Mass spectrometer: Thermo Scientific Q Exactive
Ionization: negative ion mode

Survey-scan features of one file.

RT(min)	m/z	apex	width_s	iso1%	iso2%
2.87	237.951	2.6e4	26	-	-
2.87	103.004	1.8e4	22	-	-
2.87	172.098	1.7e4	8	-	-
2.87	127.897	1.2e4	4	-	-
2.88	142.996	5.9e4	35	-	-
2.88	236.953	4.5e4	39	-	-
2.88	225.995	1.9e4	24	-	-
2.88	180.926	1.8e4	29	-	-
2.88	305.023	1.8e4	13	-	-
2.88	336.965	1.6e4	16	-	-
2.89	141.070	5.8e4	7	-	-
2.89	232.925	5.7e4	19	-	-
2.89	125.900	3.7e4	15	-	-
2.89	96.970	3.5e4	13	-	-
2.89	263.013	2.5e4	23	-	-
2.89	89.044	1.9e4	41	-	-
2.89	203.023	1.8e4	9	-	-
2.89	127.997	1.7e4	12	-	-
2.89	112.015	1.7e4	6	-	-
2.89	300.905	1.4e4	3	-	-
2.89	222.937	1.4e4	4	-	-
2.89	358.946	1.2e4	5	-	-
2.90	286.974	5.7e4	16	-	-
2.90	144.975	2.8e4	38	-	-
2.91	156.944	3.2e4	31	-	-
2.91	236.971	2.7e4	20	-	-
2.91	154.940	2.5e4	73	-	-
2.91	244.906	2.1e4	32	-	-
2.91	247.938	1.5e4	20	-	-
2.91	233.979	1.5e4	13	-	-
2.91	140.072	1.4e4	4	-	-
2.91	198.991	1.3e4	18	-	-
2.91	180.088	1.2e4	5	-	-
2.91	241.181	1.1e4	6	-	-
2.92	88.998	5.6e4	18	-	-
2.92	145.971	3.1e4	18	-	-
2.92	352.946	2.5e4	17	-	-
2.92	189.008	2.0e4	16	-	-
2.92	167.983	1.9e4	14	-	-
2.92	272.922	1.8e4	20	-	-
